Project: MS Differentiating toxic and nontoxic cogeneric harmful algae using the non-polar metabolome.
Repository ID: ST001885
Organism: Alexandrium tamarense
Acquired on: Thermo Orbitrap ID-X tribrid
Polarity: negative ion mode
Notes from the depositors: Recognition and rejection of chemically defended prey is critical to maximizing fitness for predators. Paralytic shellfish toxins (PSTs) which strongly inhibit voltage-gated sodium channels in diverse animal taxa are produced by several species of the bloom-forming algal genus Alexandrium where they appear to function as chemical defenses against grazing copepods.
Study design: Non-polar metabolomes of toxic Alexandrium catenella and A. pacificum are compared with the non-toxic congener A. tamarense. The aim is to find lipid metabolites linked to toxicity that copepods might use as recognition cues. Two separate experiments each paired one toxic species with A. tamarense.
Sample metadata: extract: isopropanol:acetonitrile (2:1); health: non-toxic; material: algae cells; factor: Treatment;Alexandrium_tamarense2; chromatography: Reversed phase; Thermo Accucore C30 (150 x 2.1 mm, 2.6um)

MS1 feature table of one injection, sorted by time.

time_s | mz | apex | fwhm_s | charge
55 | 399.166 | 2.2e5 | 8 | -
55 | 608.262 | 2.1e5 | 4 | -
55 | 557.296 | 2.0e5 | 14 | -
55 | 587.307 | 1.9e5 | 9 | -
55 | 575.307 | 1.9e5 | 6 | -
55 | 559.312 | 1.9e5 | 13 | -
55 | 613.322 | 1.8e5 | 9 | -
55 | 571.275 | 1.7e5 | 14 | -
55 | 1522.999 | 1.6e5 | 5 | 1
55 | 487.219 | 1.5e5 | 8 | -
55 | 617.317 | 1.5e5 | 11 | -
55 | 267.161 | 1.4e5 | 15 | -
56 | 449.150 | 6.8e5 | 8 | 1
56 | 285.171 | 3.3e5 | 10 | -
56 | 687.180 | 2.5e5 | 8 | -
56 | 589.286 | 2.0e5 | 10 | -
56 | 642.337 | 2.0e5 | 10 | -
56 | 253.145 | 1.8e5 | 9 | -
56 | 748.472 | 1.7e5 | 11 | -
56 | 601.323 | 1.4e5 | 19 | -
56 | 167.002 | 1.4e5 | 8 | -
56 | 509.240 | 1.4e5 | 6 | -
56 | 387.185 | 3.9e5 | 4 | -
56 | 315.181 | 3.4e5 | 9 | -
56 | 459.260 | 2.1e5 | 14 | -
56 | 483.261 | 2.1e5 | 15 | -
56 | 1116.709 | 1.7e5 | 5 | -
56 | 517.303 | 1.4e5 | 7 | -
57 | 325.202 | 8.6e5 | 9 | -
57 | 311.187 | 8.4e5 | 11 | 1
57 | 341.197 | 5.4e5 | 10 | -
57 | 355.212 | 4.9e5 | 12 | 1
57 | 371.207 | 4.7e5 | 10 | -
57 | 429.250 | 4.3e5 | 13 | -
57 | 471.261 | 4.0e5 | 13 | -
57 | 427.234 | 4.0e5 | 22 | -
57 | 457.245 | 3.9e5 | 9 | -
57 | 411.239 | 3.9e5 | 17 | -
57 | 174.956 | 3.8e5 | 28 | -
57 | 397.223 | 3.7e5 | 12 | -
57 | 1067.702 | 3.7e5 | 5 | 1
57 | 688.326 | 3.3e5 | 3 | -
57 | 383.207 | 3.2e5 | 11 | -
57 | 843.467 | 3.1e5 | 5 | 1
57 | 501.271 | 3.0e5 | 13 | -
57 | 573.291 | 3.0e5 | 10 | -
57 | 545.298 | 2.9e5 | 12 | -
57 | 485.240 | 2.9e5 | 11 | -
57 | 439.234 | 2.8e5 | 12 | -
57 | 229.145 | 2.7e5 | 8 | -
57 | 515.287 | 2.6e5 | 15 | -
57 | 473.276 | 2.4e5 | 18 | -
57 | 489.271 | 2.4e5 | 11 | -
57 | 571.312 | 2.4e5 | 13 | -
57 | 367.212 | 2.2e5 | 13 | -
57 | 599.307 | 2.1e5 | 11 | -
57 | 627.301 | 1.6e5 | 7 | -
57 | 269.122 | 1.6e5 | 7 | -
57 | 569.296 | 1.5e5 | 14 | -
57 | 691.442 | 1.5e5 | 9 | -
57 | 414.221 | 1.4e5 | 7 | -
58 | 221.082 | 6.8e5 | 7 | 1
58 | 269.176 | 6.3e5 | 10 | 1
58 | 485.276 | 3.3e5 | 15 | -
58 | 808.494 | 3.2e5 | 4 | -
58 | 748.428 | 2.2e5 | 3 | -
58 | 497.276 | 2.2e5 | 15 | -
58 | 559.275 | 2.0e5 | 13 | -
58 | 541.267 | 1.8e5 | 10 | -
58 | 437.255 | 1.4e5 | 26 | -
58 | 313.202 | 6.3e5 | 10 | -
58 | 343.212 | 4.5e5 | 9 | -
58 | 170.833 | 4.2e5 | 20 | -
58 | 373.223 | 3.9e5 | 10 | -
58 | 441.250 | 3.4e5 | 15 | 1
58 | 455.265 | 3.4e5 | 20 | -
58 | 689.177 | 3.2e5 | 8 | -
58 | 425.255 | 3.1e5 | 20 | -
58 | 340.221 | 2.5e5 | 6 | -
58 | 401.254 | 2.2e5 | 15 | -
58 | 651.203 | 2.1e5 | 7 | -
58 | 309.171 | 2.0e5 | 15 | -
58 | 409.223 | 1.8e5 | 7 | -
58 | 249.153 | 1.7e5 | 3 | -
58 | 653.200 | 1.7e5 | 6 | -
58 | 213.150 | 1.6e5 | 7 | -
58 | 358.231 | 1.4e5 | 9 | -
58 | 481.245 | 1.4e5 | 12 | -
59 | 453.250 | 2.7e5 | 14 | -
59 | 776.499 | 2.3e5 | 4 | -
59 | 513.308 | 2.3e5 | 32 | -
59 | 387.239 | 1.9e5 | 11 | -
59 | 495.261 | 1.7e5 | 9 | -
59 | 796.468 | 1.5e5 | 3 | -
59 | 399.239 | 5.9e5 | 14 | 1
59 | 281.176 | 3.8e5 | 8 | -
59 | 529.303 | 2.7e5 | 13 | -
59 | 499.292 | 2.5e5 | 20 | -
59 | 168.836 | 2.4e5 | 21 | -
59 | 501.308 | 1.9e5 | 9 | -
59 | 213.056 | 1.7e5 | 6 | -
59 | 512.961 | 1.5e5 | 3 | -
59 | 415.307 | 1.4e5 | 7 | -
60 | 271.192 | 8.3e5 | 8 | 1
60 | 589.334 | 7.9e5 | 7 | 1
60 | 339.217 | 7.2e5 | 15 | -
60 | 672.269 | 6.3e5 | 6 | 1
60 | 685.426 | 4.6e5 | 10 | 1
60 | 684.327 | 3.4e5 | 7 | 1
60 | 443.265 | 3.3e5 | 18 | -
60 | 371.244 | 3.1e5 | 21 | -
60 | 159.975 | 2.4e5 | 39 | -
60 | 425.218 | 2.3e5 | 18 | -
60 | 301.202 | 2.3e5 | 11 | -
60 | 459.297 | 1.6e5 | 15 | -
60 | 585.328 | 1.5e5 | 20 | -
60 | 761.446 | 1.4e5 | 6 | -
60 | 783.445 | 1.4e5 | 4 | -
60 | 719.406 | 9.6e5 | 9 | 1
60 | 327.218 | 7.7e5 | 17 | -
60 | 357.228 | 4.6e5 | 14 | -
60 | 369.228 | 4.4e5 | 15 | -
60 | 243.161 | 3.7e5 | 9 | -
60 | 1093.762 | 2.4e5 | 6 | -
60 | 467.266 | 1.7e5 | 15 | -
60 | 1127.724 | 1.6e5 | 4 | -
60 | 1101.708 | 1.5e5 | 8 | 1
61 | 413.255 | 4.7e5 | 20 | -
61 | 747.469 | 3.8e5 | 11 | -
61 | 469.281 | 3.0e5 | 24 | 1
61 | 487.292 | 2.0e5 | 16 | -
61 | 541.303 | 1.9e5 | 16 | -
61 | 435.242 | 1.6e5 | 8 | -
61 | 285.207 | 7.9e5 | 9 | 1
61 | 684.433 | 6.0e5 | 12 | 1
61 | 1115.705 | 2.2e5 | 12 | -
61 | 807.437 | 2.1e5 | 12 | 1
61 | 525.308 | 1.9e5 | 29 | -
62 | 1113.708 | 7.8e5 | 12 | -
62 | 457.281 | 5.2e5 | 13 | 1
62 | 329.233 | 3.4e5 | 10 | 1
62 | 172.830 | 2.0e5 | 25 | -
63 | 257.176 | 2.7e5 | 17 | -
63 | 381.228 | 2.0e5 | 18 | -
63 | 437.201 | 1.8e5 | 13 | -
63 | 341.004 | 1.4e5 | 63 | -
63 | 1009.705 | 3.1e5 | 5 | 1
63 | 511.292 | 2.1e5 | 19 | -
64 | 515.324 | 1.9e5 | 35 | -
64 | 509.313 | 1.5e5 | 37 | -
64 | 214.051 | 1.4e5 | 5 | -
64 | 353.233 | 6.0e5 | 14 | 1
64 | 642.290 | 4.5e5 | 11 | 1
64 | 645.309 | 3.0e5 | 10 | -
64 | 395.244 | 2.6e5 | 18 | -
64 | 655.338 | 2.5e5 | 9 | 1
64 | 259.002 | 1.6e5 | 19 | -
64 | 569.333 | 1.4e5 | 34 | -
64 | 638.353 | 1.4e5 | 15 | -
65 | 1165.650 | 6.8e5 | 6 | 1
65 | 1114.711 | 5.4e5 | 11 | -
65 | 652.319 | 4.1e5 | 9 | -
65 | 769.316 | 2.3e5 | 5 | 1
65 | 409.260 | 2.1e5 | 28 | 1
65 | 555.317 | 1.9e5 | 24 | -
65 | 420.251 | 1.6e5 | 5 | -
65 | 315.218 | 1.7e5 | 12 | -
65 | 359.244 | 1.6e5 | 13 | -
66 | 766.297 | 3.3e5 | 6 | 1
66 | 295.192 | 2.6e5 | 10 | -
66 | 387.286 | 1.5e5 | 6 | -
66 | 293.176 | 5.6e5 | 8 | 1
66 | 439.270 | 2.8e5 | 24 | -
66 | 284.195 | 2.4e5 | 9 | -
66 | 975.488 | 1.5e5 | 11 | -
66 | 939.511 | 1.5e5 | 12 | 1
67 | 807.490 | 7.6e5 | 9 | -
67 | 385.259 | 5.9e5 | 21 | -
67 | 383.244 | 5.7e5 | 26 | -
67 | 493.318 | 4.8e5 | 10 | 1
67 | 843.467 | 2.9e5 | 7 | -
67 | 483.297 | 2.3e5 | 35 | -
67 | 368.252 | 2.1e5 | 13 | -
67 | 557.332 | 1.5e5 | 36 | -
67 | 833.438 | 1.4e5 | 6 | 1
68 | 481.281 | 1.7e5 | 22 | -
68 | 239.129 | 1.4e5 | 8 | -
68 | 427.270 | 3.4e5 | 32 | -
68 | 797.461 | 1.9e5 | 8 | 1
69 | 337.238 | 5.3e5 | 10 | -
69 | 543.319 | 1.9e5 | 29 | -
69 | 269.130 | 1.7e5 | 7 | -
69 | 367.249 | 7.1e5 | 19 | -
70 | 719.340 | 2.9e5 | 5 | -
70 | 539.324 | 1.5e5 | 37 | -
70 | 499.172 | 3.9e5 | 9 | -
70 | 453.286 | 2.8e5 | 28 | -
70 | 309.207 | 2.4e5 | 17 | -
70 | 421.155 | 1.6e5 | 8 | -
71 | 677.281 | 2.1e5 | 10 | 1
